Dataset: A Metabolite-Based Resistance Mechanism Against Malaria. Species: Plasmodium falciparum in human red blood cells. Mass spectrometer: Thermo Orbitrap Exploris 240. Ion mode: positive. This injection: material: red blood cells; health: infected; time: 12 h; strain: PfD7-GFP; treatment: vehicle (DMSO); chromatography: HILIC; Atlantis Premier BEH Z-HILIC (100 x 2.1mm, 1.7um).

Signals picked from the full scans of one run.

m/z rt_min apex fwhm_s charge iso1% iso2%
76.0391 2.67 3.1e5 7 - - -
118.0860 2.67 1.9e5 68 - - -
118.0609 2.67 6.4e4 14 - - -
158.1537 2.68 1.3e5 17 - - -
137.0533 2.68 8.8e4 11 - - -
137.0362 2.68 7.6e4 12 - - -
311.0397 2.68 6.7e4 15 - - -
137.0488 2.70 5.4e5 13 1 9 -
751.2217 2.70 7.8e4 18 - - -
616.2086 2.71 2.2e5 15 - - -
124.0391 2.71 1.3e5 29 - - -
337.1324 2.73 1.6e5 16 1 17 -
276.1008 2.73 1.5e5 16 - - -
758.2989 2.73 5.7e4 13 - - -
118.1224 2.74 4.9e5 6 - - -
94.0649 2.74 9.7e4 15 - - -
234.1505 2.76 8.6e4 10 - - -
232.1348 2.78 6.4e4 11 - - -
166.0721 2.81 1.1e5 13 - - -
336.1627 2.82 4.2e5 7 1 12 -
68.5758 2.82 3.9e5 32 - - -
335.1423 2.82 1.4e5 8 1 15 -
226.1006 2.82 9.7e4 16 - - -
334.1459 2.82 8.6e4 8 - - -
435.1991 2.82 7.2e4 6 - - -
329.0607 2.82 6.7e4 8 - - -
435.1751 2.82 6.1e4 7 - - -
338.1783 2.82 5.9e4 6 - - -
168.0652 2.84 2.9e5 5 - - -
308.1314 2.84 2.6e5 6 1 10 -
335.1663 2.84 2.2e5 7 1 13 24
676.2069 2.84 1.3e5 11 1 44 -
436.1953 2.84 1.0e5 6 1 19 -
284.1501 2.84 9.2e4 14 1 20 -
434.1791 2.84 7.4e4 8 - - -
307.1350 2.85 1.1e5 8 - - -
84.0806 2.88 2.1e5 8 - - -
123.0551 2.88 2.0e5 18 - - -
292.1321 2.88 6.2e4 17 - - -
651.1444 2.90 4.2e5 19 1 40 29
669.1785 2.91 1.4e5 23 1 37 36
200.0849 2.91 1.2e5 6 1 15 -
690.1085 2.91 8.4e4 43 - - -
674.1345 2.91 7.8e4 50 1 42 -
396.2235 2.93 6.4e4 17 - - -
617.1522 2.93 5.8e4 16 - - -
172.1329 2.95 2.7e5 18 - - -
132.1017 2.95 2.4e5 15 - - -
167.0925 2.95 1.1e5 22 - - -
168.0652 2.96 2.8e5 6 - - -
118.0860 2.99 2.1e5 24 - - -
195.1224 3.01 4.1e5 105 - - -
171.1489 3.01 2.6e5 23 - - -
616.2087 3.01 1.4e5 7 - - -
61.0476 3.02 1.9e5 17 - - -
276.1801 3.04 9.8e4 25 - - -
203.1832 3.05 2.8e5 19 1 5 -
168.0652 3.07 2.6e5 13 - - -
194.1172 3.07 1.2e5 11 - - -
862.3118 3.07 8.7e4 15 1 59 19
701.1404 3.07 7.8e4 42 - - -
684.1629 3.08 3.4e5 55 1 40 -
660.2130 3.08 9.6e4 35 - - -
104.0704 3.08 6.0e4 26 - - -
707.2389 3.10 1.4e5 35 1 46 -
61.0476 3.11 1.9e5 17 - - -
84.0806 3.13 1.8e5 22 - - -
171.1489 3.14 2.7e5 8 - - -
700.1368 3.14 1.7e5 52 - - -
194.1172 3.18 1.3e5 7 - - -
85.0758 3.18 8.6e4 22 - - -
184.9852 3.22 2.8e5 113 - - -
118.0860 3.24 2.1e5 6 - - -
114.0660 3.25 5.2e5 17 - - -
706.2185 3.27 1.3e5 33 - - -
168.0652 3.28 2.4e5 6 - - -
60.0806 3.28 1.6e5 6 - - -
194.1172 3.28 1.5e5 7 - - -
61.0476 3.36 1.8e5 9 - - -
118.0860 3.39 2.0e5 36 - - -
194.1172 3.42 1.3e5 7 - - -
171.1489 3.44 2.7e5 12 - - -
375.3212 3.44 7.4e4 40 1 24 -
148.1137 3.47 3.7e5 4 - - -
190.1071 3.48 3.1e5 23 1 12 -
231.1699 3.50 1.5e5 28 - - -
194.1172 3.53 1.1e5 12 - - -
147.1173 3.56 1.5e5 27 - - -
60.0806 3.59 6.0e4 8 - - -
105.1037 3.61 3.0e5 8 - - -
76.0391 3.61 3.0e5 15 - - -
84.0806 3.65 1.9e5 13 - - -
106.1134 3.65 1.3e5 5 - - -
148.1137 3.67 5.6e5 15 - - -
83.0602 3.68 2.5e5 5 - - -
104.1212 3.68 1.0e5 8 - - -
104.1124 3.68 9.7e4 7 1 14 -
276.1008 3.72 5.8e4 19 - - -
104.1107 3.76 1.5e5 8 - - -
160.1329 3.82 2.9e5 3 - - -
194.1172 3.82 1.0e5 9 - - -
130.0972 3.82 6.9e4 19 - - -
214.1434 3.88 7.4e4 17 - - -
118.0860 3.90 2.0e5 4 - - -
61.0476 3.92 1.7e5 24 - - -
194.1172 3.92 1.4e5 14 - - -
171.1489 3.93 2.5e5 7 - - -
83.0602 3.95 2.6e5 74 - - -
68.4644 3.95 2.5e5 32 - - -
160.1275 3.95 6.4e4 19 - - -
68.5758 3.96 8.4e4 27 - - -
162.1371 4.01 6.7e4 32 - - -
162.1396 4.01 5.8e4 31 - - -
171.1489 4.07 2.4e5 5 - - -
160.1290 4.09 8.9e4 19 - - -
101.0595 4.10 1.8e5 35 - - -
160.1285 4.10 9.5e4 19 - - -
195.1224 4.13 4.0e5 64 - - -
61.0476 4.15 1.6e5 51 - - -
137.0456 4.16 3.7e5 24 1 6 -
269.0877 4.16 2.7e5 20 - - -
287.1538 4.16 7.0e4 45 - - -
186.1485 4.18 1.9e5 48 1 12 -
393.3385 4.18 9.9e4 16 - - -
697.2099 4.18 7.1e4 13 1 41 -
259.1226 4.18 6.6e4 24 - - -
107.9666 4.18 5.9e4 17 - - -
201.9754 4.19 1.7e5 12 - - -
307.0434 4.19 1.0e5 18 - - -
228.0976 4.19 6.2e4 19 - - -
374.3008 4.21 2.6e5 11 1 22 -
170.1173 4.21 1.6e5 70 - - -
144.9819 4.21 1.4e5 167 - - -
291.0696 4.21 1.2e5 20 1 15 -
127.0724 4.21 7.5e4 18 - - -
150.0547 4.21 7.2e4 23 - - -
651.1444 4.23 2.9e5 13 1 35 32
118.0860 4.23 2.8e5 85 - - -
168.0652 4.23 2.7e5 44 - - -
375.3211 4.23 2.2e5 11 1 20 -
203.9708 4.23 7.0e4 12 - - -
239.1486 4.24 4.5e5 160 - - -
76.0755 4.24 3.0e5 22 - - -
112.0503 4.24 1.4e5 22 - - -
273.1383 4.24 1.3e5 45 - - -
146.9801 4.26 6.0e4 118 - - -
160.1290 4.27 8.8e4 16 - - -
134.0810 4.37 7.0e4 23 - - -
76.0391 4.38 2.9e5 56 - - -
194.1172 4.38 1.6e5 43 - - -
160.1375 4.41 7.1e4 11 - - -
684.1630 4.49 1.2e5 32 - - -
456.2446 4.58 6.5e4 19 1 30 -
365.1272 4.61 7.2e4 32 - - -
68.5758 4.63 7.0e4 41 - - -
706.2185 4.64 1.5e5 23 1 45 9
660.2131 4.64 1.1e5 22 1 47 -
382.1789 4.64 7.8e4 14 1 21 -
171.1489 4.66 2.8e5 74 - - -
284.0462 4.67 5.8e4 18 - - -
246.0903 4.69 4.1e5 19 - - -
190.0122 4.69 3.2e5 3 - - -
166.0794 4.69 9.0e4 10 - - -
166.0811 4.70 2.0e5 10 - - -
139.1188 4.74 2.8e5 7 - - -
68.4644 4.74 2.7e5 35 - - -
783.2606 4.74 2.1e5 23 - - -
268.0111 4.74 7.3e4 18 - - -
90.0547 4.75 1.6e5 142 - - -
495.3420 4.78 1.1e5 20 - - -
204.1160 4.78 9.9e4 10 - - -
387.0843 4.80 1.0e5 19 - - -
101.0707 4.80 8.4e4 4 - - -
87.0915 4.80 7.0e4 5 - - -
281.1491 4.80 6.3e4 6 - - -
129.0657 4.80 6.2e4 5 - - -
779.2588 4.81 1.2e5 22 1 52 -
166.0932 4.81 1.1e5 13 - - -
302.1164 4.81 1.1e5 19 - - -
166.0777 4.81 6.9e4 12 - - -
341.2429 4.81 6.6e4 35 - - -
787.2744 4.84 2.1e5 23 1 53 -
803.2360 4.84 1.1e5 19 1 54 -
325.0875 4.84 8.9e4 11 - - -
133.0987 4.84 5.8e4 6 - - -
166.0896 4.86 3.9e5 13 - - -
76.0391 4.86 2.7e5 12 - - -
192.1227 4.86 2.4e5 66 - - -
103.0541 4.86 1.1e5 18 - - -
552.1629 4.86 6.8e4 15 1 44 51
166.0814 4.87 3.2e5 18 - - -
196.0938 4.87 2.2e5 16 - - -
132.0982 4.87 2.0e5 8 - - -
409.0662 4.87 8.6e4 19 - - -
171.1027 4.89 2.6e5 18 - - -
131.0490 4.89 1.6e5 19 - - -
107.0489 4.89 5.7e4 12 - - -
149.0595 4.90 3.1e5 18 - - -
167.0832 4.90 1.8e5 11 1 13 -
210.0498 4.90 9.7e4 18 - - -
85.0282 4.92 7.9e4 15 - - -
166.0823 4.93 4.3e5 7 1 5 -
106.0860 4.93 1.0e5 18 - - -
173.1094 4.95 1.8e5 6 - - -
619.1627 4.95 1.0e5 54 1 54 -
282.1808 4.95 8.1e4 16 - - -
315.0753 4.97 7.1e4 21 - - -
132.0981 4.98 2.8e5 6 - - -
64.0156 4.98 1.1e5 42 - - -
132.0947 4.98 8.2e4 8 - - -
137.0707 4.98 8.1e4 14 - - -
309.1375 4.98 6.5e4 22 - - -
243.1699 4.98 6.3e4 21 - - -
353.0999 5.00 8.5e4 16 - - -
79.0210 5.01 5.4e5 8 - - -
181.9879 5.01 8.2e4 92 - - -
240.1227 5.03 3.9e5 20 1 17 -
92.1100 5.03 2.8e5 11 - - -
204.1289 5.03 2.5e5 29 - - -
204.1276 5.04 2.2e5 26 - - -
200.1278 5.06 4.2e5 10 - - -
133.0986 5.06 2.9e5 15 - - -
205.1198 5.06 1.4e5 24 - - -
754.2867 5.07 1.2e5 18 1 35 -
794.5460 5.07 5.7e4 22 - - -
92.1100 5.09 3.5e5 4 - - -
158.1173 5.09 2.1e5 20 - - -
76.0391 5.10 2.9e5 18 - - -
319.1157 5.10 1.3e5 14 1 18 -
269.0876 5.10 5.9e4 16 - - -
138.1154 5.12 1.3e5 22 - - -
275.0532 5.12 1.3e5 14 - - -
74.0963 5.13 5.1e5 3 - - -
461.3577 5.13 1.8e5 28 - - -
745.2746 5.13 1.4e5 20 1 54 -
447.2019 5.13 9.0e4 12 - - -
212.1060 5.13 8.2e4 42 - - -
277.0485 5.13 6.0e4 13 - - -
319.2222 5.13 5.9e4 15 - - -
201.1312 5.13 5.8e4 33 - - -
114.0660 5.15 2.2e5 21 - - -
204.1174 5.15 2.0e5 12 - - -
769.2516 5.15 1.1e5 20 1 53 -
321.1111 5.15 5.8e4 15 - - -
92.1100 5.17 4.2e5 8 - - -
173.1281 5.17 9.8e4 23 - - -
341.0976 5.17 7.5e4 14 - - -
175.0013 5.17 6.1e4 6 - - -
79.0210 5.18 5.4e5 9 - - -
132.1051 5.18 5.2e5 8 - - -
234.0267 5.18 1.2e5 16 - - -
307.0434 5.18 1.0e5 13 - - -
132.1234 5.18 6.7e4 9 - - -
785.2254 5.18 6.5e4 17 1 52 -
133.0987 5.20 2.2e5 5 - - -
360.1984 5.20 6.7e4 8 - - -
132.1111 5.21 7.9e4 8 - - -
132.0920 5.21 7.7e4 14 - - -
205.1283 5.23 8.1e4 17 - - -
172.1329 5.24 5.4e5 36 - - -
132.1058 5.24 2.4e5 13 - - -
204.1177 5.24 1.8e5 5 - - -
144.1016 5.24 1.7e5 4 - - -
209.0915 5.24 7.7e4 17 - - -
700.1367 5.26 1.7e5 35 1 42 -
195.1224 5.29 3.2e5 19 1 10 -
83.0602 5.29 2.3e5 19 - - -
202.1435 5.29 6.5e4 22 - - -
200.1278 5.32 4.7e5 24 - - -
204.1264 5.32 4.2e5 4 - - -
204.1300 5.32 1.5e5 4 - - -
374.3007 5.32 7.6e4 13 1 27 -
104.1068 5.34 1.4e5 96 - - -
159.1489 5.35 1.0e5 12 - - -
139.1224 5.35 6.3e4 7 - - -
194.1172 5.37 1.6e5 19 - - -
202.1545 5.37 1.2e5 4 - - -
262.0852 5.38 7.8e4 16 - - -
90.0547 5.40 1.5e5 13 - - -
60.0442 5.41 3.1e5 4 - - -
76.0391 5.41 2.7e5 5 - - -
83.0602 5.41 1.8e5 7 - - -
188.1390 5.41 1.3e5 5 - - -
184.9852 5.43 2.9e5 79 - - -
122.0710 5.43 1.9e5 9 - - -
123.0551 5.44 2.0e5 19 - - -
134.1083 5.46 6.6e4 21 - - -
265.1023 5.46 6.1e4 10 - - -
195.1224 5.47 2.9e5 6 - - -
260.1236 5.47 6.6e4 12 - - -
79.0210 5.49 4.4e5 10 - - -
76.0391 5.49 2.6e5 5 - - -
188.1390 5.49 2.3e5 5 - - -
754.2868 5.49 9.2e4 21 1 54 -
182.0574 5.53 4.0e5 8 - - -
144.0977 5.53 3.1e5 16 - - -
74.0963 5.55 5.4e5 4 - - -
176.1278 5.55 3.2e5 6 - - -
171.1489 5.55 2.7e5 45 - - -
122.0710 5.55 2.5e5 10 - - -
217.1543 5.55 6.2e4 22 - - -
281.0295 5.57 6.8e4 17 - - -
836.2595 5.57 6.7e4 16 - - -
116.0817 5.57 6.4e4 13 - - -
203.1580 5.58 9.5e4 19 - - -
259.0475 5.58 6.4e4 14 - - -
92.1100 5.60 4.6e5 18 - - -
69.0697 5.60 2.0e5 13 - - -
319.1156 5.60 1.1e5 13 - - -
447.2017 5.60 7.2e4 10 - - -
90.0547 5.61 1.7e5 40 - - -
138.1155 5.61 1.5e5 17 - - -
145.0987 5.63 1.9e5 16 1 12 -
132.1061 5.63 1.6e5 10 - - -
244.0924 5.63 1.1e5 15 - - -
265.1012 5.63 7.3e4 4 - - -
222.0889 5.63 6.1e4 13 - - -
267.1072 5.64 4.2e5 27 1 16 -
279.1335 5.64 1.5e5 16 1 19 -
266.1085 5.64 9.4e4 28 - - -
265.1208 5.64 7.4e4 27 - - -
175.0863 5.66 1.7e5 14 1 13 -
447.2554 5.66 1.2e5 9 - - -
118.0860 5.67 2.9e5 21 - - -
122.0710 5.69 2.9e5 19 - - -
195.1224 5.69 2.5e5 10 - - -
194.1172 5.69 1.6e5 6 - - -
267.1270 5.69 6.8e4 19 - - -
274.1216 5.69 6.3e4 20 - - -
188.1390 5.70 4.0e5 13 1 11 -
408.2057 5.70 3.5e5 13 1 22 -
79.0210 5.70 3.4e5 13 - - -
759.2696 5.70 1.8e5 20 1 44 16
166.0836 5.70 1.6e5 19 - - -
309.1182 5.70 1.2e5 27 1 14 -
145.0987 5.72 1.8e5 7 - - -
144.0477 5.72 6.4e4 7 - - -
144.0978 5.75 2.9e5 7 - - -
374.3007 5.77 6.7e4 8 1 26 -
329.2066 5.77 6.1e4 9 - - -
276.1008 5.80 4.3e5 21 1 27 5
195.1225 5.80 3.1e5 23 - - -
360.1985 5.80 1.7e5 19 1 16 -
178.0860 5.80 6.8e4 10 - - -
176.1390 5.81 2.7e5 4 - - -
190.1435 5.81 9.7e4 20 - - -
189.0737 5.84 3.4e5 13 - - -
156.0419 5.86 3.5e5 5 - - -
204.1227 5.88 3.3e5 10 - - -
79.0210 5.88 3.0e5 13 - - -
265.0346 5.88 8.3e4 11 - - -
361.2189 5.89 2.6e5 19 - - -
118.0818 5.89 1.5e5 15 - - -
261.1805 5.89 1.1e5 12 - - -
281.0085 5.89 6.7e4 11 - - -
159.0914 5.89 6.0e4 13 - - -
86.0962 5.91 3.0e5 31 - - -
83.0602 5.91 2.2e5 25 - - -
520.2506 5.91 1.9e5 12 1 26 -
733.2544 5.91 1.4e5 19 1 47 -
303.1910 5.92 3.4e5 10 - - -
471.1957 5.94 1.2e5 10 - - -
636.3340 5.94 9.1e4 14 - - -
433.2398 5.94 8.3e4 15 - - -
273.1207 5.94 6.8e4 16 - - -
164.1278 5.95 4.1e5 16 1 8 -
194.1172 5.95 2.5e5 16 - - -
188.1277 5.95 1.4e5 5 - - -
455.2218 5.95 1.2e5 13 - - -
118.0687 5.97 7.0e4 6 - - -
118.0784 5.97 6.9e4 12 - - -
118.0824 5.98 2.8e5 7 - - -
140.0680 5.98 1.5e5 18 - - -
118.0791 5.98 6.6e4 13 - - -
162.1234 6.00 4.9e5 13 - - -
346.2331 6.00 1.3e5 14 1 21 -
146.0922 6.01 1.5e5 18 - - -
118.0831 6.03 5.3e5 15 - - -
118.0693 6.03 9.9e4 7 - - -
317.1581 6.03 6.0e4 15 - - -
184.1329 6.04 3.8e5 6 1 12 -
150.0581 6.04 3.4e5 4 - - -
299.1346 6.04 2.4e5 17 - - -
166.0859 6.04 1.3e5 4 - - -
257.1468 6.04 9.3e4 16 - - -
184.9852 6.06 2.8e5 13 - - -
119.0829 6.07 2.5e5 18 - - -
358.2332 6.07 1.0e5 15 1 17 -
156.0419 6.09 4.7e5 7 - - -
494.8108 6.09 1.3e5 8 1 17 -
184.0900 6.11 8.9e4 13 - - -
184.1329 6.12 3.6e5 7 - - -
185.9831 6.12 1.7e5 63 - - -
113.1071 6.15 1.8e5 31 - - -
215.1387 6.15 1.1e5 13 1 12 -
150.1122 6.17 5.5e5 6 - - -
177.1343 6.17 3.1e5 8 1 10 -
171.1489 6.18 2.2e5 13 - - -
184.9853 6.20 2.5e5 7 - - -
90.0547 6.20 1.4e5 4 - - -
